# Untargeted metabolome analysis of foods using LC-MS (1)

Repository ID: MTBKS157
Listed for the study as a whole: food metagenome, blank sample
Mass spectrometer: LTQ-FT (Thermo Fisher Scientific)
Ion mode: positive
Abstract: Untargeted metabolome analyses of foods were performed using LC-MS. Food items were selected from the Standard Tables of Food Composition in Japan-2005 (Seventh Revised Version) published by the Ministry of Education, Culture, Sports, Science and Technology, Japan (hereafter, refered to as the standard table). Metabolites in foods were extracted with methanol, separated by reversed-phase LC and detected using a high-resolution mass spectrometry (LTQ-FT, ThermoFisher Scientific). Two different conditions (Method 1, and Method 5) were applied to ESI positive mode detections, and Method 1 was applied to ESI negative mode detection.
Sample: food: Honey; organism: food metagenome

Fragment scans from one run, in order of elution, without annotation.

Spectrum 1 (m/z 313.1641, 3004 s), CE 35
strong (>30%): 295.130
medium (5-30%): 186.856 185.076 169.051
weak (<5%): 277.108

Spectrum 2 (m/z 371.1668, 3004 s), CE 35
strong (>30%): 353.268 311.346
medium (5-30%): 341.138 323.133 281.032 221.984
weak (<5%): 354.169 352.249 327.344

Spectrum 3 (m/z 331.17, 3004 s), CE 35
strong (>30%): 313.095
medium (5-30%): 295.148 287.187 285.191 277.159 186.819 184.927 168.978 110.918
weak (<5%): 138.079

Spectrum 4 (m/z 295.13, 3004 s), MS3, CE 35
strong (>30%): 277.145 274.102 267.244 259.049 235.153 211.009 193.128 169.047 138.912
medium (5-30%): 251.236 233.025 221.198 214.860 175.007 161.332 137.125 133.036 129.038 108.585 96.926 90.956

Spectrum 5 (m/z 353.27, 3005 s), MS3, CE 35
strong (>30%): 323.248
medium (5-30%): 335.340 325.307
weak (<5%): 316.998

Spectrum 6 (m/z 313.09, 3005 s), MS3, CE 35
strong (>30%): 295.135 277.622
medium (5-30%): 249.507 221.430 210.339 189.059 187.127 184.933 139.093 110.938

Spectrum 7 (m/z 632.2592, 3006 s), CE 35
strong (>30%): 471.396 470.315
medium (5-30%): 453.349 452.280

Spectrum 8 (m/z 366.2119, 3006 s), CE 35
strong (>30%): 331.139 312.988
medium (5-30%): 349.349 346.397 310.051 295.360 281.062 276.127 239.095 231.116 222.870 204.152 187.074
weak (<5%): 336.085

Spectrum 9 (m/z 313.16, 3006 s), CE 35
strong (>30%): 295.085
medium (5-30%): 277.090 184.984 169.080

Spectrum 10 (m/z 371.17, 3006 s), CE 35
strong (>30%): 353.264 311.126
medium (5-30%): 341.229 323.303 209.139
weak (<5%): 309.344

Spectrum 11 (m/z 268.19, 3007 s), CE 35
strong (>30%): 250.188
medium (5-30%): 251.258 237.086 226.033 212.207 203.932 181.074 135.906 79.958

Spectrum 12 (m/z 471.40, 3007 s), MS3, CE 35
strong (>30%): 309.365 308.298 221.089 220.076
medium (5-30%): 454.419 453.333 292.449 291.361 236.989 235.146 163.986 163.098
weak (<5%): 334.566 234.201

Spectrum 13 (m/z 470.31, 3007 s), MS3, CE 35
strong (>30%): 454.240 309.260 308.361 220.209
medium (5-30%): 453.103 452.333 292.116 291.375 290.452 221.099 172.116 163.036

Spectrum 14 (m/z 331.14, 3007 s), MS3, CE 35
strong (>30%): 295.214 265.314 185.142

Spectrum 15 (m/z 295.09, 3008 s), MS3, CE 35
strong (>30%): 277.302 249.231 237.381 235.219 169.005 151.269 109.008
medium (5-30%): 267.375 247.012 231.000 211.013 207.355 187.014 174.985 170.906 133.168 127.181 111.132

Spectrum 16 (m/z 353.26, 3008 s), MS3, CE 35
strong (>30%): 323.196
medium (5-30%): 335.443

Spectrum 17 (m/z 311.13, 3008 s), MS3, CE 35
strong (>30%): 281.014 208.842

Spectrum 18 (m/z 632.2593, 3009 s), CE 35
strong (>30%): 471.355 470.267
medium (5-30%): 453.342 452.418

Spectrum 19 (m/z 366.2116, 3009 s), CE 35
strong (>30%): 331.119 312.949
medium (5-30%): 349.108 347.309 330.131 295.009 282.235 276.113 245.127 203.997 190.891 123.114
weak (<5%): 270.334 186.786

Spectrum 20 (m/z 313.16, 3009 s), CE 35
strong (>30%): 295.188
medium (5-30%): 199.967 186.987 185.038

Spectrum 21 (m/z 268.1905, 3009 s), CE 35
strong (>30%): 250.133 212.178
medium (5-30%): 251.295 236.151 222.110 176.081

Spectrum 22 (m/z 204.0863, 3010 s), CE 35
strong (>30%): 186.068 167.955 113.910
medium (5-30%): 156.033 150.062 144.026 137.903 126.041 95.867
weak (<5%): 195.097 127.122

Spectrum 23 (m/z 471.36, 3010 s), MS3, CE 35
strong (>30%): 454.396 309.273 308.242 221.141 220.095
medium (5-30%): 453.348 292.239 291.197 235.198
weak (<5%): 234.170 163.003

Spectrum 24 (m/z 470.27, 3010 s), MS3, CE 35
strong (>30%): 453.471 309.490 308.256 220.063
medium (5-30%): 454.170 371.392 334.911 290.986 290.323 237.028 221.156 162.912 147.660
weak (<5%): 292.212 173.150

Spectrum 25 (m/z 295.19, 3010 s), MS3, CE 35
strong (>30%): 277.112 235.231 211.083 169.106
medium (5-30%): 267.091 259.042 254.200 249.160 213.370 189.026 136.912 132.959 119.070 111.151 105.057
weak (<5%): 166.195 151.043

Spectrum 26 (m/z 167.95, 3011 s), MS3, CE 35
strong (>30%): 149.946 138.003 125.985 109.878
medium (5-30%): 126.842 125.195 69.053

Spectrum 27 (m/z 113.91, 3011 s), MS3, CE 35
strong (>30%): 95.946

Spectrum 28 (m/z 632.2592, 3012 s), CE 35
strong (>30%): 471.404 470.326
medium (5-30%): 453.267 452.474

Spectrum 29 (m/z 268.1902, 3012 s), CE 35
strong (>30%): 250.059 237.193 226.962 212.079 176.101
medium (5-30%): 252.138 251.008 147.039 130.050 121.906

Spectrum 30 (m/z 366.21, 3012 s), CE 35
strong (>30%): 331.030 312.957
medium (5-30%): 357.019 348.988 348.341 276.069 204.061 187.233
weak (<5%): 200.180

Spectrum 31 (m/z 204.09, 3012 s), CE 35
strong (>30%): 186.023 167.945 113.957
medium (5-30%): 156.018 149.997 143.935 137.964 126.038 95.879

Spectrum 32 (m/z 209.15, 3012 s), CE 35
strong (>30%): 191.058 152.948
medium (5-30%): 151.134 149.125 135.077 124.958
weak (<5%): 163.059 108.940

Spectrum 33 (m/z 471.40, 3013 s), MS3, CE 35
strong (>30%): 309.304 308.270 221.170 220.131
medium (5-30%): 454.766 454.156 453.226 292.318 291.470 290.194 252.194 237.947 235.188 162.997
weak (<5%): 334.386

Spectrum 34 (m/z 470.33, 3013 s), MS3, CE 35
strong (>30%): 309.222 308.295 220.056
medium (5-30%): 454.489 453.357 452.661 334.424 291.350 237.073 221.134 164.048 163.010
weak (<5%): 292.359

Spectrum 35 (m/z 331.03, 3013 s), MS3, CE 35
strong (>30%): 313.201 295.119 140.240
medium (5-30%): 269.672

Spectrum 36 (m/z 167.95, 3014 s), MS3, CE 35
strong (>30%): 149.881 125.934 109.980
medium (5-30%): 140.025 138.014 127.035 124.819 97.964

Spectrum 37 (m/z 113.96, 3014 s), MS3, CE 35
strong (>30%): 95.949
medium (5-30%): 62.770

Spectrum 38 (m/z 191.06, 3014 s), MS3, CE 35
strong (>30%): 173.119 163.146 149.136 135.084 133.169 121.010 107.134
medium (5-30%): 157.870 147.022 145.113 131.048 118.927 95.053 83.035
weak (<5%): 134.438 68.940

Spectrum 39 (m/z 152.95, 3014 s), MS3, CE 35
strong (>30%): 107.025 94.962 83.013
medium (5-30%): 135.065 124.895 110.874 108.916 56.666

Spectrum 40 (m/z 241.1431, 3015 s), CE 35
strong (>30%): 223.073 197.073
medium (5-30%): 205.063 181.199 179.069 166.941 165.023 127.023
weak (<5%): 185.073 150.950

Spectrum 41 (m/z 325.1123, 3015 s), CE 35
strong (>30%): 288.960 269.242 268.168
medium (5-30%): 307.073 288.288 270.970 258.750 253.093 162.890 144.984

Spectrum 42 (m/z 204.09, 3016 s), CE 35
strong (>30%): 186.120 167.913 113.880
medium (5-30%): 155.934 149.981 143.976 138.029 125.912 95.897
weak (<5%): 126.923

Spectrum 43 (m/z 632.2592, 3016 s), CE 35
strong (>30%): 472.403 471.333
medium (5-30%): 616.295 470.381 454.330 453.194
weak (<5%): 624.824 603.631

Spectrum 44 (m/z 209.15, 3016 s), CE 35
strong (>30%): 191.053
medium (5-30%): 173.110 153.000 151.027 149.013 135.056 124.984
weak (<5%): 181.014 163.123

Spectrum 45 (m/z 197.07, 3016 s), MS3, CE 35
strong (>30%): 179.081
medium (5-30%): 161.133 151.099 141.051 136.888 135.084 133.155 127.112 122.945 113.033 110.990 109.001 107.021

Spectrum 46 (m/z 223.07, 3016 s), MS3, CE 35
strong (>30%): 205.060 177.184 164.982 163.065 126.930
medium (5-30%): 195.259 187.110 181.231 166.952 161.144 159.171 149.121 144.953 139.006 137.057 94.921
weak (<5%): 143.212

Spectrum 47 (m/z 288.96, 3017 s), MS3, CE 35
strong (>30%): 253.038 222.987

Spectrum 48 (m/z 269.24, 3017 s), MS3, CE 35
strong (>30%): 213.052
medium (5-30%): 253.153 212.282

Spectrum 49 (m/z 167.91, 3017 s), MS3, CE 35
strong (>30%): 149.909 137.900 126.002 109.943
medium (5-30%): 126.991 121.943

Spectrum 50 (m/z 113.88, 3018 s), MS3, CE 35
strong (>30%): 95.875

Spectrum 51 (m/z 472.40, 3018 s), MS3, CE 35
strong (>30%): 455.507 310.168 309.278 222.286 220.152
medium (5-30%): 454.621 336.011 334.862 308.337 293.265 292.342 291.678 291.075 221.337
